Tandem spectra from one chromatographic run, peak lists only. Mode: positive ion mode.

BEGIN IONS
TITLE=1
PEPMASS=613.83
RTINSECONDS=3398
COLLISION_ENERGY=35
595.0383 999
596.0751 582
577.0032 415
378.9482 295
217.1725 228
444.0225 165
526.6298 161
589.2296 151
391.4001 104
259.7142 92
262.8879 75
END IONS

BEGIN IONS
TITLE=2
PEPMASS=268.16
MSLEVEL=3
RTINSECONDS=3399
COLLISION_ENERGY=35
212.1645 999
252.2513 88
END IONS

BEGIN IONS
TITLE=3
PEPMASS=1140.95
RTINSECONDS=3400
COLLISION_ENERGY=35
982.2682 999
1066.7258 809
1004.2070 308
469.4113 286
977.2257 77
824.6276 76
END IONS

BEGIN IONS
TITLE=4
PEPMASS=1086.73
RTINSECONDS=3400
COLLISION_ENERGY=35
959.6302 999
1068.2639 485
1044.9355 467
1035.2649 290
END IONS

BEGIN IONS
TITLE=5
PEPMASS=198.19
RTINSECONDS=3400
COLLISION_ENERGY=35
97.0037 999
82.9269 764
180.0633 616
80.9705 591
92.9965 486
106.8888 426
128.0659 359
113.9541 330
78.9894 304
110.9484 277
121.0298 264
99.9275 244
94.8618 243
138.9700 220
68.9298 215
109.0247 195
181.1819 139
72.0052 110
156.1101 103
125.0603 103
85.9490 96
137.9738 90
115.9125 79
155.1749 73
162.9847 70
57.9584 65
67.0346 61
95.9420 57
137.0574 51
170.0773 50
123.1102 48
178.9004 47
END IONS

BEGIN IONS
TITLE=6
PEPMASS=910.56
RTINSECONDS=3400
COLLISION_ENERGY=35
722.4042 999
888.7318 660
647.4202 632
865.6721 499
844.8585 454
867.9980 414
748.1762 325
644.0407 317
512.2026 240
548.1062 169
310.1330 167
863.7489 151
660.9351 136
745.5228 100
882.6301 95
754.5299 86
770.4160 71
698.5399 71
743.7332 60
439.8114 53
END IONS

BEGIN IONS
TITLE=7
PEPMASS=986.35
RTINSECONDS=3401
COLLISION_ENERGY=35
947.6606 999
862.8671 978
946.5485 603
848.7393 599
818.4250 489
977.7749 465
772.1167 440
754.7272 436
653.8480 398
876.4452 396
338.0656 377
969.4326 369
742.2837 286
943.7231 275
910.7573 270
964.0675 233
781.5558 231
452.4056 189
784.1594 186
334.9557 152
773.6987 146
968.7073 138
441.1395 128
865.8882 120
921.9568 103
970.0762 83
625.5272 53
END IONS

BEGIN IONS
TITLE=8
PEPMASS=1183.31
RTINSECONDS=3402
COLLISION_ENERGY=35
943.2268 999
669.0247 796
886.7140 591
511.8278 523
END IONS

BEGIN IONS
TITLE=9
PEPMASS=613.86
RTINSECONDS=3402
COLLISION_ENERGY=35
586.6248 999
439.4818 323
512.2822 278
385.8733 107
END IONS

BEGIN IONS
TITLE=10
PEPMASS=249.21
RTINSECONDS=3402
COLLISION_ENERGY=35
173.0551 999
114.9457 243
230.9026 178
175.0841 91
185.1591 54
122.9279 52
END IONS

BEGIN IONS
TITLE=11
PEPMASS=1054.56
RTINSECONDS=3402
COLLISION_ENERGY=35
588.3403 999
938.9612 724
636.4691 576
812.5754 572
1013.2014 502
916.9325 245
1037.4291 219
END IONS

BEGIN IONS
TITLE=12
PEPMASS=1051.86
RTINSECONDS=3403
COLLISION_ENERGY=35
985.6172 999
918.6740 928
906.7052 514
952.8335 454
1033.4309 433
END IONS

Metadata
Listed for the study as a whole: food metagenome, blank sample
Instrument: LTQ-FT (Thermo Fisher Scientific)
Run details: food: Liquid milk; organism: food metagenome
Data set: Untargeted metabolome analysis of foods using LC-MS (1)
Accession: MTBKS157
